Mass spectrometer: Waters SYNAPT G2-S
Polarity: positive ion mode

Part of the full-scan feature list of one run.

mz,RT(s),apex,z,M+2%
450.6561,7,3.9e3,-,-
269.7927,7,2.5e3,-,-
654.5281,7,2.2e3,-,-
435.6860,8,3.2e3,-,-
260.8902,9,2.3e3,-,-
574.6166,10,3.0e3,-,-
363.7457,10,3.0e3,-,-
293.8456,10,2.6e3,-,-
209.8945,10,2.5e3,-,-
672.5308,10,2.1e3,-,-
426.7412,13,2.8e3,-,-
534.6674,13,2.1e3,-,-
394.7636,13,1.8e3,-,-
115.9733,13,1.7e3,-,-
480.6753,14,2.4e3,-,-
161.1019,14,2.1e3,-,-
409.7485,15,2.8e3,-,-
521.6178,15,2.1e3,-,-
212.3844,15,1.9e3,-,-
275.7978,16,2.6e3,-,-
351.7529,17,3.8e3,-,-
584.6051,17,2.3e3,-,-
429.7069,18,5.1e3,-,-
380.7736,18,2.3e3,-,-
300.8112,19,3.0e3,-,-
358.7955,19,2.8e3,-,-
450.6875,19,2.3e3,-,-
90.9142,19,2.1e3,-,-
178.0764,19,1.6e3,-,-
379.7368,20,3.1e3,-,-
326.8068,20,2.4e3,-,-
177.1315,20,2.0e3,-,-
318.8109,22,3.1e3,-,-
332.8516,22,2.4e3,-,-
259.8410,22,2.3e3,-,-
274.8869,22,1.7e3,-,-
486.6950,23,2.8e3,-,-
410.7571,23,2.3e3,-,-
300.8305,23,2.3e3,-,-
263.9378,23,2.3e3,-,-
327.7870,23,2.2e3,-,-
134.1046,23,1.5e3,-,-
293.8424,24,2.9e3,-,-
426.7362,24,2.8e3,-,-
350.7783,24,2.3e3,-,-
509.6603,24,2.3e3,-,-
406.7481,24,1.8e3,-,-
429.7002,25,2.8e3,-,-
422.7401,25,2.2e3,-,-
424.7389,26,4.0e3,-,-
281.9025,26,2.7e3,-,-
272.8943,26,2.2e3,-,-
280.8644,26,1.8e3,-,-
174.1327,26,1.4e3,-,-
340.7924,27,3.2e3,-,-
277.8519,27,2.9e3,-,-
674.5260,27,2.5e3,-,-
398.7477,28,3.1e3,-,-
227.8740,28,1.9e3,-,-
217.8592,28,1.8e3,-,-
524.6440,29,2.4e3,-,-
257.8924,31,2.0e3,-,-
400.7375,31,1.7e3,-,-
243.8559,31,1.6e3,-,-
320.8440,32,3.2e3,-,-
242.8650,32,2.6e3,-,-
141.1098,32,1.7e3,-,-
226.8944,33,2.2e3,-,-
463.6894,33,2.2e3,-,-
239.8855,33,2.1e3,-,-
228.3684,33,1.7e3,-,-
452.7378,34,3.3e3,-,-
205.9573,34,2.3e3,-,-
149.0304,34,2.2e3,-,-
253.8878,34,1.8e3,-,-
246.8976,34,1.6e3,-,-
397.7445,35,2.5e3,-,-
253.9123,35,2.0e3,-,-
164.9340,35,2.0e3,-,-
441.7692,35,1.9e3,-,-
270.9102,35,1.6e3,-,-
416.7612,36,3.6e3,-,-
270.8735,37,2.1e3,-,-
203.9092,38,2.3e3,-,-
332.8520,40,3.5e3,-,-
302.8770,40,2.2e3,-,-
330.8081,41,2.7e3,-,-
198.9879,41,2.6e3,-,-
399.8162,41,2.4e3,-,-
354.8381,41,2.3e3,-,-
362.0169,41,2.1e3,-,-
263.1400,42,4.3e3,-,-
198.9322,42,3.5e3,-,-
338.7957,42,3.1e3,-,-
334.8584,42,2.8e3,-,-
209.8952,42,2.4e3,-,-
241.8881,42,2.2e3,-,-
366.7868,43,6.6e3,-,-
336.8547,43,3.4e3,-,-
333.8210,43,2.6e3,-,-
407.1603,43,2.4e3,-,-
116.0385,43,2.1e3,-,-
379.7360,43,2.0e3,-,-
266.8769,44,1.8e4,-,-
258.8895,44,7.8e3,-,-
376.8093,44,4.0e3,-,-
130.0166,44,3.9e3,-,-
297.8344,44,3.6e3,-,-
484.7024,44,3.5e3,-,-
248.9645,44,3.1e3,-,-
582.2154,44,2.9e3,-,-
183.9707,44,2.8e3,-,-
265.8792,44,2.8e3,-,-
205.9205,44,2.7e3,-,-
250.9571,44,2.5e3,-,-
299.9091,44,2.1e3,-,-
189.9383,44,1.8e3,-,-
167.0003,46,6.4e3,-,-
326.8341,46,5.2e3,-,-
267.9446,46,4.3e3,-,-
185.0089,46,3.5e3,-,-
425.1678,46,3.4e3,-,-
385.8626,46,3.3e3,-,-
279.9071,46,3.2e3,-,-
283.8891,46,3.0e3,-,-
178.9263,46,2.5e3,-,-
217.9393,46,2.2e3,-,-
264.8828,46,2.2e3,-,-
347.8508,46,2.1e3,-,-
206.9176,47,2.0e4,-,-
188.9092,47,1.6e4,-,-
208.9131,47,1.5e4,-,-
138.9721,47,1.5e4,-,-
166.9641,47,1.4e4,-,-
152.9861,47,1.3e4,-,-
284.8847,47,1.0e4,-,-
238.8858,47,9.3e3,-,-
256.8930,47,6.0e3,-,-
180.9786,47,5.3e3,-,-
194.9559,47,5.1e3,-,-
226.9234,47,4.7e3,-,-
234.9088,47,4.1e3,-,-
362.8497,47,4.0e3,-,-
150.9708,47,3.9e3,-,-
212.9464,47,3.4e3,-,-
240.9371,47,2.8e3,-,-
184.9724,47,2.6e3,-,-
239.8857,47,2.5e3,-,-
144.0310,47,2.4e3,-,-
222.9275,47,2.3e3,-,-
229.8603,47,2.2e3,-,-
204.9219,47,2.0e3,-,-
230.9548,48,7.1e3,-,-
344.8424,48,6.8e3,-,-
122.9779,48,6.8e3,-,-
316.0468,48,5.5e3,-,-
179.9945,48,5.3e3,-,-
136.9924,48,5.3e3,-,-
170.9945,48,4.6e3,-,-
207.9862,48,4.5e3,-,-
214.0290,48,4.2e3,-,-
258.9459,48,3.0e3,-,-
456.7051,48,2.9e3,-,-
332.8556,48,2.9e3,-,-
394.8193,48,2.7e3,-,-
277.8999,48,2.0e3,-,-
104.0190,50,1.1e4,-,-
132.0121,50,2.9e3,-,-
390.7660,50,2.7e3,-,-
385.7894,50,2.5e3,-,-
239.9533,50,2.3e3,-,-
435.6978,50,2.2e3,-,-
88.0249,50,2.2e3,-,-
198.0376,50,1.9e3,-,-
453.9675,51,3.0e3,-,-
294.9086,51,2.3e3,-,-
270.9095,52,3.0e3,-,-
467.9159,52,2.3e3,-,-
340.7906,53,4.0e3,-,-
180.9215,53,2.7e3,-,-
186.9690,53,2.4e3,-,-
